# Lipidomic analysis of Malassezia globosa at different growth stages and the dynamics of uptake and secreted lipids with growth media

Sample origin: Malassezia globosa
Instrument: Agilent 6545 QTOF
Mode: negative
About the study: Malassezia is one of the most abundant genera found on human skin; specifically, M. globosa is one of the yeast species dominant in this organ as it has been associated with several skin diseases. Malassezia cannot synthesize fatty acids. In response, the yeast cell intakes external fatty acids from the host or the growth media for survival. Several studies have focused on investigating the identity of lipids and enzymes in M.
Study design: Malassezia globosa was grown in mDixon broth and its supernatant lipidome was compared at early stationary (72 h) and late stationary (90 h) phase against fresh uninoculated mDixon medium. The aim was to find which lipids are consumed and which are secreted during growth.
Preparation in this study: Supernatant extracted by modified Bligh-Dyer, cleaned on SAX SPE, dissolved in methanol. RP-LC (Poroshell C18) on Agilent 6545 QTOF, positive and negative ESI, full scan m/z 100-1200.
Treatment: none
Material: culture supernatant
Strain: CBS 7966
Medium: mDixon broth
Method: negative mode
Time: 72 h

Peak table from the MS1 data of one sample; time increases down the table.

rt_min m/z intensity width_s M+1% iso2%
0.07 146.965 9.9e2 4 - -
0.16 202.019 1.2e3 2 - -
0.29 109.041 1.3e3 3 - -
0.31 106.041 1.1e3 2 - -
0.31 219.030 1.0e3 11 - -
0.32 107.026 1.6e3 2 - -
0.34 203.016 1.3e3 4 - -
0.36 264.968 9.5e2 5 - -
0.38 129.020 1.1e3 1 - -
0.38 105.017 1.1e3 8 - -
0.39 174.828 1.5e3 4 - -
0.42 179.014 9.8e2 7 - -
0.43 223.021 1.1e3 5 - -
0.49 221.024 1.3e3 9 - -
0.54 114.936 1.1e3 4 - -
0.55 197.808 9.5e2 3 - -
0.57 177.017 1.3e3 6 - -
0.58 153.016 9.6e2 3 - -
0.59 204.017 1.3e3 23 - -
0.59 163.908 1.1e3 5 - -
0.59 983.992 9.7e2 20 - -
0.60 174.956 1.0e3 3 - -
0.61 180.924 1.3e3 2 - -
0.61 219.029 9.8e2 2 - -
0.62 203.016 1.1e3 6 - -
0.62 130.996 1.1e3 3 - -
0.63 105.017 1.1e3 3 - -
0.63 165.906 1.1e3 3 - -
0.65 957.968 9.7e2 9 - -
0.66 155.874 1.7e3 6 - -
0.66 1189.643 1.5e3 4 57 35
0.67 1267.703 1.8e3 4 50 -
0.67 1057.567 1.6e3 4 45 -
0.67 116.025 1.6e3 5 - -
0.67 608.931 1.2e3 4 - -
0.67 180.973 1.2e3 5 - -
0.67 1530.859 1.0e3 4 - -
0.67 728.863 9.9e2 4 - -
0.67 694.896 2.1e3 4 45 38
0.67 1101.592 1.8e3 4 49 -
0.67 157.872 1.7e3 3 - -
0.67 1145.619 1.7e3 4 - -
0.67 969.514 1.2e3 4 37 -
0.67 1249.667 1.1e3 4 67 -
0.67 687.346 1.0e3 4 - -
0.68 218.932 1.4e3 4 - -
0.68 1233.671 1.4e3 4 58 -
0.68 851.452 1.4e3 4 - -
0.68 648.946 1.2e3 4 - -
0.68 1277.701 1.2e3 3 - -
0.68 588.979 1.2e3 3 - -
0.68 1293.693 1.1e3 4 54 -
0.68 1321.723 9.7e2 5 67 -
0.68 913.488 9.6e2 3 45 -
0.68 1205.639 9.5e2 4 - -
0.68 634.930 1.6e3 4 - -
0.68 668.898 1.6e3 4 - -
0.68 957.514 1.4e3 4 69 -
0.68 682.912 1.4e3 4 51 53
0.68 622.946 1.4e3 3 - -
0.68 1529.856 1.4e3 4 - -
0.68 1573.879 1.1e3 3 84 32
0.68 464.300 1.0e3 3 - -
0.68 754.863 1.0e3 4 - -
0.69 325.185 2.4e3 5 - -
0.69 1485.828 2.0e3 4 78 -
0.69 631.320 1.7e3 2 - -
0.69 675.346 1.7e3 4 - -
0.69 216.935 1.1e3 5 - -
0.69 1146.620 1.0e3 4 - -
0.69 1161.614 1.0e3 4 67 -
0.69 1277.695 9.7e2 5 - -
0.69 599.293 9.6e2 4 - -
0.69 662.869 9.6e2 4 - -
0.69 869.458 9.6e2 2 - -
0.69 708.912 1.4e3 4 - -
0.69 274.972 1.4e3 4 - -
0.69 731.372 1.2e3 3 - -
0.69 334.938 1.2e3 4 - -
0.69 233.043 1.1e3 2 - -
0.69 895.477 9.4e2 3 - -
0.70 719.372 2.1e3 4 39 -
0.70 807.426 1.9e3 4 - -
0.70 182.979 1.7e3 4 - -
0.70 182.988 1.5e3 4 - -
0.70 834.873 1.0e3 3 49 -
0.70 742.880 9.4e2 3 - -
0.70 215.005 2.5e3 5 - -
0.70 311.170 1.8e3 7 - -
0.71 113.024 2.1e3 3 - -
0.71 199.022 1.9e3 3 - -
0.71 763.399 1.8e3 4 - -
0.71 157.012 1.3e3 3 - -
0.72 109.041 1.6e3 7 - -
0.72 131.036 1.3e3 3 - -
0.72 112.997 1.1e3 6 - -
0.72 115.021 1.8e3 3 - -
0.72 225.796 1.8e3 5 - -
0.72 174.002 1.0e3 4 - -
0.73 191.052 2.5e3 5 - -
0.73 166.059 1.2e3 7 - -
0.73 255.233 1.1e3 5 - -
0.73 159.029 1.0e3 3 - -
0.73 250.034 9.4e2 2 - -
0.73 119.050 2.0e3 3 - -
0.73 216.011 1.3e3 3 - -
0.74 107.013 9.8e2 6 - -
0.74 133.010 2.4e3 3 - -
0.74 132.013 1.7e3 3 - -
0.75 221.800 1.4e3 14 - -
0.75 153.016 9.8e2 3 - -
0.75 172.830 1.4e3 1 - -
0.76 169.834 1.1e3 6 - -
0.77 1353.751 2.1e3 4 - -
0.77 1266.701 1.8e3 5 - -
0.77 719.372 1.3e3 5 - -
0.77 675.347 1.2e3 4 - -
0.77 170.833 1.2e3 3 - -
0.77 487.307 1.1e3 9 - -
0.77 851.451 9.8e2 4 - -
0.78 807.426 1.3e3 4 - -
0.78 1441.801 1.2e3 5 90 -
0.78 742.879 9.3e2 5 57 -
0.78 348.955 2.2e3 5 37 -
0.78 1178.646 1.7e3 5 43 -
0.78 648.946 1.3e3 3 - -
0.78 346.870 1.0e3 2 - -
0.79 1265.698 2.2e3 5 - -
0.79 1397.778 1.6e3 5 78 -
0.79 145.087 1.4e3 3 - -
0.79 289.041 1.2e3 4 - -
0.79 478.283 9.8e2 4 - -
0.79 708.913 1.5e3 3 56 34
0.79 460.272 1.5e3 11 48 -
0.79 682.913 1.1e3 4 68 -
0.79 279.067 1.1e3 5 - -
0.79 1267.704 9.7e2 5 - -
0.79 167.836 9.4e2 3 - -
0.80 1309.726 2.4e3 4 62 -
0.80 147.045 1.7e3 4 - -
0.80 763.399 1.6e3 5 - -
0.80 1354.754 1.4e3 5 - -
0.80 560.022 1.3e3 3 - -
0.80 230.022 1.2e3 4 - -
0.80 1485.828 1.1e3 4 66 -
0.80 463.067 1.0e3 2 - -
0.80 1177.646 2.5e3 5 - -
0.80 636.962 9.8e2 3 - -
0.81 173.082 1.6e3 6 - -
0.81 195.810 1.2e3 4 - -
0.81 461.071 1.1e3 4 - -
0.82 559.019 2.4e3 3 - -
0.82 359.983 1.1e3 3 - -
0.82 421.019 1.0e3 3 - -
0.82 298.167 1.0e3 3 - -
0.82 378.991 2.1e3 2 - -
0.82 490.283 1.8e3 4 - -
0.82 346.006 1.6e3 3 - -
0.82 393.007 1.5e3 4 - -
0.82 138.860 9.7e2 2 - -
0.83 391.009 2.1e3 3 - -
0.83 438.010 1.8e3 5 - -
0.83 656.997 1.7e3 3 - -
0.83 561.018 1.6e3 4 50 -
0.83 487.071 1.2e3 2 - -
0.83 113.000 1.1e3 2 - -
0.83 392.011 1.1e3 4 - -
0.83 927.595 2.3e3 2 52 -
0.83 439.005 1.7e3 2 - -
0.83 434.020 1.7e3 4 - -
0.83 463.014 9.8e2 4 - -
0.83 122.025 9.6e2 4 - -
0.83 419.024 9.5e2 4 - -
0.83 455.023 9.3e2 3 - -
0.84 360.976 2.3e3 4 - -
0.84 957.607 2.0e3 3 57 25
0.84 249.052 2.0e3 4 - -
0.84 237.051 1.7e3 2 - -
0.84 770.315 1.6e3 3 - -
0.84 407.005 1.5e3 3 - -
0.84 390.013 1.1e3 5 - -
0.84 647.198 9.3e2 5 - -
0.84 488.106 2.0e3 3 - -
0.84 1432.871 1.5e3 2 86 48
0.84 219.042 1.3e3 3 - -
0.84 532.290 1.3e3 4 - -
0.84 169.124 1.2e3 2 - -
0.84 409.002 1.2e3 4 - -
0.84 273.114 1.1e3 3 - -
0.84 421.001 1.1e3 2 - -
0.84 139.113 1.0e3 4 - -
0.84 633.183 1.0e3 2 - -
0.84 122.035 9.3e2 10 - -
0.85 483.113 2.4e3 2 - -
0.85 1416.899 2.0e3 2 92 35
0.85 955.606 1.6e3 2 - -
0.85 183.103 1.3e3 5 - -
0.85 339.202 9.3e2 4 - -
0.85 185.099 2.1e3 3 - -
0.85 507.313 1.5e3 3 - -
0.85 327.200 1.4e3 2 - -
0.85 776.479 1.3e3 3 64 -
0.85 562.269 1.3e3 4 - -
0.85 604.317 1.2e3 2 - -
0.85 208.097 1.1e3 4 - -
0.85 184.103 1.1e3 3 - -
0.85 804.510 1.1e3 4 72 -
0.85 579.311 1.1e3 2 - -
0.85 275.110 1.0e3 1 - -
0.85 632.400 1.0e3 2 - -
0.86 203.128 1.6e3 2 - -
0.86 578.298 1.4e3 4 - -
0.86 580.311 1.1e3 2 - -
0.86 577.317 1.1e3 2 - -
0.86 552.317 1.1e3 2 - -
0.86 578.312 1.1e3 2 - -
0.87 273.171 2.0e3 3 - -
0.87 321.040 1.5e3 1 - -
0.87 285.172 1.3e3 2 - -
0.87 790.494 1.2e3 5 - -
0.87 936.602 1.5e3 3 - -
0.87 437.255 9.3e2 3 - -
0.88 262.145 1.1e3 3 - -
0.88 935.599 1.1e3 2 - -
0.88 171.103 9.2e2 9 - -
0.88 490.300 2.2e3 4 - -
0.88 271.156 1.7e3 3 - -
0.88 290.995 9.8e2 3 - -
0.89 943.627 1.8e3 2 63 -
0.89 933.583 1.2e3 2 59 -
0.89 562.301 1.2e3 5 - -
0.89 560.287 2.3e3 2 - -
0.89 197.119 1.5e3 3 - -
0.89 252.125 1.2e3 2 - -
0.89 768.304 1.2e3 6 - -
0.89 183.140 1.2e3 3 - -
0.90 511.304 2.2e3 4 - -
0.90 353.201 2.2e3 3 - -
0.90 925.615 2.0e3 2 68 -
0.90 341.198 1.5e3 4 - -
0.90 447.335 1.5e3 3 - -
0.90 770.303 1.3e3 2 - -
0.90 381.232 1.2e3 4 - -
0.90 217.144 1.1e3 2 - -
0.90 228.161 1.0e3 3 - -
0.90 759.479 1.0e3 3 54 -
0.90 405.286 1.0e3 4 - -
0.90 481.282 2.1e3 4 - -
0.90 868.559 2.0e3 2 64 -
0.90 876.562 2.0e3 3 53 45
0.90 435.276 1.5e3 3 - -
0.90 324.184 1.4e3 3 - -
0.90 880.574 1.4e3 2 79 -
0.90 301.203 1.3e3 6 - -
0.90 544.190 1.3e3 3 - -
0.90 594.298 1.2e3 2 - -
0.90 287.187 1.1e3 4 - -
0.90 209.119 1.1e3 3 - -
0.90 487.264 1.0e3 3 - -
0.90 772.485 1.0e3 3 - -
0.90 758.468 9.4e2 3 - -
0.90 437.277 9.2e2 3 - -
0.91 886.601 1.9e3 2 51 -
0.91 840.569 1.8e3 2 - -
0.91 567.283 1.8e3 3 - -
0.91 521.291 1.8e3 3 - -
0.91 496.297 1.8e3 3 - -
0.91 523.289 1.7e3 2 - -
0.91 130.017 1.7e3 3 - -
0.91 337.206 1.6e3 3 - -
0.91 520.294 1.4e3 3 - -
0.91 314.198 1.4e3 2 - -
0.91 899.594 1.2e3 3 - -
0.91 373.260 1.1e3 2 - -
0.91 371.245 1.0e3 9 - -
0.91 505.180 9.7e2 2 - -
0.91 449.257 9.7e2 5 - -
0.91 537.288 9.3e2 3 - -
0.92 309.175 2.3e3 4 - -
0.92 813.554 2.1e3 2 78 -
0.92 445.279 1.9e3 3 - -
0.92 593.408 1.9e3 2 52 -
0.92 475.269 1.6e3 3 - -
0.92 297.154 1.6e3 4 - -
0.92 463.291 1.5e3 3 - -
0.92 581.409 1.5e3 1 - -
0.92 595.292 1.4e3 2 - -
0.92 397.226 1.3e3 4 - -
0.92 231.161 1.3e3 3 - -
0.92 170.833 1.3e3 4 - -
0.92 514.283 1.1e3 3 45 -
0.92 566.288 1.1e3 3 - -
0.92 467.267 9.9e2 5 - -
0.92 421.228 2.4e3 3 22 -
0.92 900.587 1.9e3 2 66 32
0.92 852.563 1.5e3 2 59 -
0.92 211.134 1.3e3 3 - -
0.92 853.525 1.3e3 2 - -
0.92 299.187 1.3e3 3 - -
0.92 199.115 1.3e3 3 - -
0.92 369.229 1.2e3 4 - -
0.92 357.228 1.1e3 4 - -
0.92 522.289 1.0e3 3 - -
0.93 737.523 2.3e3 2 56 -
0.93 939.596 2.2e3 2 70 -
0.93 479.284 2.0e3 3 - -
0.93 167.108 1.8e3 2 - -
0.93 365.210 1.8e3 2 27 82
0.93 343.214 1.7e3 3 - -
0.93 127.113 1.5e3 2 - -
0.93 804.475 1.5e3 2 47 -
0.93 957.608 1.4e3 1 61 -
0.93 139.113 1.3e3 2 - -
0.93 168.836 1.1e3 3 - -
0.93 922.567 1.0e3 2 - -
0.93 349.204 9.3e2 2 - -
0.93 468.978 2.5e3 4 38 -
0.93 211.115 2.3e3 2 - -
0.93 985.604 2.2e3 2 69 -
0.93 838.586 2.0e3 2 62 -
0.93 971.624 1.7e3 2 84 -
0.93 555.296 1.5e3 3 41 -
0.93 745.509 1.4e3 2 - -
0.93 607.350 1.3e3 3 - -
0.93 373.242 1.2e3 2 - -
0.93 832.508 1.1e3 2 - -
0.94 498.293 1.5e3 3 - -
0.94 462.324 1.1e3 3 - -
0.94 985.635 9.5e2 3 - -
0.94 818.486 9.4e2 3 69 -
0.94 338.199 2.0e3 3 - -
0.94 169.834 1.2e3 2 - -
0.94 223.798 1.2e3 4 - -
0.94 540.300 1.1e3 2 - -
0.94 179.014 9.3e2 9 - -
0.95 359.282 9.9e2 3 - -
0.95 443.228 9.3e2 2 - -
0.95 229.145 2.4e3 3 - -
0.95 403.249 1.7e3 4 - -
0.95 345.229 1.2e3 6 - -
0.95 469.283 1.1e3 8 - -
0.95 155.874 1.0e3 1 - -
0.96 426.266 2.1e3 2 - -
0.96 434.292 1.4e3 3 - -
0.97 505.330 2.1e3 3 - -
0.97 535.325 2.4e3 4 - -
0.97 165.979 2.0e3 3 - -
0.97 913.617 1.5e3 4 - -
0.97 940.628 1.5e3 2 - -
0.97 263.878 1.1e3 4 - -
0.97 474.287 1.0e3 6 - -
0.98 241.145 2.0e3 4 - -
0.98 911.601 1.8e3 3 - -
0.98 560.332 1.5e3 9 - -
0.98 1390.899 1.4e3 4 76 -
0.98 942.641 1.2e3 3 - -
0.98 912.616 1.0e3 4 - -
0.98 1369.308 1.3e3 7 - -
0.98 1355.927 1.3e3 2 43 -
0.98 221.023 1.2e3 2 - -
0.98 479.265 1.0e3 2 - -
0.98 715.472 1.0e3 4 - -
0.99 935.579 1.9e3 4 52 31
0.99 205.014 1.9e3 10 - -
0.99 463.307 1.7e3 5 - -
0.99 495.316 1.7e3 3 - -
0.99 153.016 1.1e3 4 - -
0.99 493.339 1.0e3 2 - -
0.99 520.311 1.7e3 3 - -
0.99 637.137 1.2e3 5 - -
1.00 204.017 1.5e3 4 - -
1.00 104.997 1.2e3 2 - -
1.00 157.016 1.6e3 2 - -
1.01 880.578 2.2e3 2 73 -
1.01 953.612 2.1e3 2 45 -
1.01 837.533 1.4e3 1 50 -
1.01 876.564 1.2e3 2 - -
1.01 877.563 1.2e3 1 - -
1.01 353.200 1.1e3 2 - -
1.01 879.578 1.0e3 2 - -
1.01 947.600 9.6e2 2 - -
1.02 131.014 2.3e3 3 - -
1.02 593.407 1.6e3 2 - -
1.02 519.346 1.1e3 1 - -
1.02 255.161 1.5e3 4 - -
1.02 841.545 1.2e3 1 - -
1.03 259.192 2.3e3 3 - -
1.03 213.130 1.4e3 2 - -
1.03 169.124 1.1e3 2 - -
1.03 475.307 1.0e3 6 - -
1.03 572.331 9.4e2 8 50 -
1.03 1368.917 2.5e3 5 109 -
1.03 746.469 1.8e3 5 - -
1.03 383.263 1.4e3 3 - -
1.03 786.520 1.2e3 7 - -
1.03 608.322 9.9e2 4 - -
1.04 643.440 1.9e3 3 - -
1.04 566.312 1.8e3 4 - -
1.04 949.615 1.2e3 4 65 -
1.04 870.543 1.2e3 5 67 -
